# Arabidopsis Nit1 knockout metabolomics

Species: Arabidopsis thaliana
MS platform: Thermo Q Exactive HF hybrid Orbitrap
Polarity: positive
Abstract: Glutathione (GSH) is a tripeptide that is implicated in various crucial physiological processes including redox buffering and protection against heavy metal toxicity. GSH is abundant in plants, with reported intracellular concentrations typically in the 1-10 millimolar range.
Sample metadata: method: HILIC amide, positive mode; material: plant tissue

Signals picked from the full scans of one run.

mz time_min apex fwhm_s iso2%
399.140 5.47 6.3e6 4 -
89.526 5.47 6.0e6 2 -
225.076 5.47 2.0e6 3 -
154.086 5.47 1.7e6 6 -
306.109 5.47 1.2e6 2 -
161.099 5.47 1.9e6 4 -
399.216 5.47 1.1e6 3 -
92.037 5.47 1.1e6 2 -
253.128 5.48 7.5e6 5 -
126.066 5.48 1.9e6 4 -
133.061 5.48 1.1e6 5 -
96.081 5.49 4.3e6 2 -
287.124 5.49 3.4e6 4 -
457.207 5.49 3.2e6 6 -
414.162 5.49 2.5e6 5 -
118.065 5.49 2.4e6 8 -
209.154 5.49 1.2e6 4 -
381.166 5.49 1.1e6 4 -
344.116 5.50 6.5e6 4 -
146.064 5.50 4.5e6 4 -
85.028 5.50 1.7e6 5 -
232.120 5.50 1.1e6 2 -
100.076 5.51 7.8e6 9 -
148.079 5.51 3.1e6 2 -
145.050 5.51 2.2e6 6 -
163.060 5.51 1.1e6 5 -
453.103 5.51 6.3e6 3 12
436.076 5.51 2.4e6 4 8
229.107 5.51 1.7e6 3 -
474.233 5.51 1.5e6 7 -
252.087 5.51 1.2e6 3 -
146.064 5.52 4.8e6 3 -
406.171 5.52 1.9e6 8 -
148.079 5.53 6.8e6 2 7
310.132 5.53 2.5e6 3 -
88.303 5.53 1.5e6 6 -
116.107 5.53 1.4e6 3 -
352.197 5.54 3.2e6 3 -
74.071 5.54 2.6e6 5 -
734.340 5.54 1.4e6 3 -
340.197 5.54 1.2e6 2 -
544.276 5.54 8.2e6 3 -
191.143 5.54 8.0e6 5 -
407.202 5.54 2.6e6 5 -
245.150 5.54 2.4e6 6 -
307.123 5.54 1.6e6 7 -
532.218 5.54 1.6e6 4 -
88.304 5.55 2.7e6 3 -
87.848 5.55 2.5e6 3 -
129.102 5.55 2.5e6 25 -
116.107 5.55 1.4e6 2 -
84.081 5.55 1.4e6 6 -
92.037 5.55 1.3e6 3 -
127.123 5.56 4.3e6 6 -
87.075 5.56 2.7e6 5 -
333.129 5.56 1.9e6 2 -
534.416 5.56 1.1e6 4 -
322.169 5.57 8.0e6 4 -
235.100 5.57 2.2e6 4 -
301.158 5.57 2.2e6 5 -
178.050 5.57 1.1e6 4 -
461.145 5.59 1.6e6 3 -
131.095 5.61 1.6e6 5 -
374.076 5.62 5.3e6 3 10
297.058 5.62 3.9e6 3 -
320.134 5.62 1.9e6 4 -
614.245 5.62 1.9e6 2 -
469.219 5.62 1.5e6 2 -
147.044 5.62 1.5e6 3 -
191.082 5.62 1.3e6 3 -
69.290 5.62 1.2e6 4 -
85.029 5.62 1.2e6 5 -
312.129 5.62 3.5e6 5 -
229.107 5.62 3.0e6 4 -
212.023 5.62 3.0e6 3 -
379.043 5.62 1.8e6 3 -
406.208 5.62 1.3e6 4 -
396.058 5.62 1.1e6 2 -
368.192 5.63 4.5e6 3 -
287.110 5.63 3.4e6 3 -
145.050 5.63 2.1e6 4 -
491.167 5.63 1.9e6 3 -
360.166 5.63 1.7e6 3 -
424.218 5.63 1.4e6 3 -
363.069 5.63 1.3e6 3 -
303.085 5.63 1.3e6 3 -
422.203 5.63 1.2e6 4 -
386.145 5.63 1.2e6 3 -
156.113 5.64 4.9e6 3 -
179.074 5.64 3.0e6 3 -
161.063 5.64 2.3e6 3 53
118.086 5.64 2.2e6 5 -
298.115 5.64 1.3e6 3 -
329.207 5.64 1.1e6 2 -
219.153 5.64 5.8e6 4 5
466.293 5.64 5.1e6 2 -
556.239 5.64 1.2e6 4 -
345.130 5.64 1.1e6 4 -
479.190 5.64 1.1e6 5 -
452.130 5.65 1.9e6 4 -
100.076 5.66 8.6e6 7 -
268.104 5.66 2.9e6 4 10
430.157 5.66 2.5e6 3 14
584.242 5.66 2.1e6 4 -
534.234 5.66 1.6e6 4 -
490.229 5.67 4.0e6 5 -
187.156 5.67 2.8e6 4 -
611.220 5.67 1.7e6 2 -
338.124 5.67 1.7e6 3 -
207.138 5.67 1.6e6 6 -
500.177 5.67 1.5e6 2 -
113.048 5.67 3.9e6 2 -
224.091 5.67 2.6e6 3 -
156.113 5.68 4.6e6 4 -
118.065 5.68 2.2e6 22 -
95.024 5.68 1.5e6 3 -
439.197 5.69 4.8e6 4 5
614.245 5.69 3.6e6 3 -
120.102 5.69 3.0e6 9 -
515.261 5.69 1.9e6 2 -
421.186 5.69 1.4e6 3 -
319.107 5.69 1.4e6 2 -
388.161 5.69 1.1e6 4 -
191.143 5.70 7.1e6 4 -
133.101 5.70 2.2e6 4 -
318.155 5.70 1.8e6 3 -
137.096 5.70 1.3e6 4 -
208.064 5.70 4.0e6 2 7
209.154 5.70 3.6e6 7 -
237.112 5.70 3.3e6 4 -
473.202 5.70 2.7e6 4 -
225.149 5.70 2.1e6 4 -
516.181 5.70 1.3e6 4 -
436.223 5.70 1.1e6 2 -
455.192 5.70 1.1e6 3 11
163.040 5.70 1.1e6 2 -
276.127 5.71 7.4e6 3 5
474.234 5.71 5.1e6 4 5
250.129 5.71 3.3e6 7 -
267.084 5.71 1.3e6 4 -
74.060 5.72 3.8e6 5 -
114.037 5.73 5.2e6 3 4
82.065 5.73 3.0e6 3 -
294.101 5.73 3.0e6 3 -
87.026 5.73 1.9e6 3 -
309.083 5.73 1.8e6 3 -
81.022 5.73 1.5e6 3 -
85.524 5.73 1.4e6 3 -
422.166 5.74 5.1e6 2 -
163.040 5.74 4.4e6 3 -
119.016 5.74 4.0e6 3 -
422.061 5.74 3.7e6 2 11
130.069 5.74 2.4e6 3 -
192.066 5.74 2.4e6 3 -
504.157 5.74 1.6e6 2 -
212.059 5.74 1.3e6 4 -
178.036 5.74 1.2e6 4 -
404.051 5.74 1.2e6 2 -
457.146 5.74 1.2e6 3 -
456.114 5.74 1.2e6 3 -
439.088 5.74 1.2e6 3 -
81.023 5.74 1.1e6 3 -
763.158 5.74 1.1e6 2 -
147.077 5.76 1.3e6 4 -
232.120 5.76 1.1e6 11 -
100.076 5.76 7.7e6 5 -
119.016 5.76 6.2e6 4 -
272.113 5.76 3.6e6 4 -
113.071 5.77 9.2e6 3 -
852.560 5.79 1.5e6 3 15
366.176 5.79 1.3e6 3 -
388.161 5.79 7.5e6 3 2
104.107 5.79 5.1e6 5 -
573.488 5.79 4.9e6 3 -
575.504 5.79 3.7e6 3 -
850.545 5.79 2.0e6 3 -
492.208 5.79 1.6e6 3 -
170.118 5.79 1.5e6 32 -
343.089 5.79 1.4e6 4 -
833.518 5.79 1.1e6 3 -
631.277 5.80 7.1e6 4 -
235.119 5.80 2.0e6 3 -
332.200 5.80 1.9e6 4 -
116.107 5.80 1.7e6 4 -
159.085 5.82 1.4e6 26 -
490.229 5.82 6.9e6 3 6
262.119 5.82 2.8e6 2 -
302.124 5.82 2.4e6 11 -
263.179 5.82 1.9e6 4 -
207.138 5.82 1.7e6 4 -
205.123 5.82 1.7e6 4 -
305.150 5.83 2.1e6 3 -
152.074 5.84 5.2e6 4 4
305.087 5.84 4.3e6 5 -
409.111 5.84 2.4e6 3 -
226.108 5.84 2.4e6 3 -
180.087 5.84 1.8e6 3 -
174.149 5.84 1.4e6 3 -
161.092 5.85 9.6e6 3 -
338.124 5.85 7.3e6 2 5
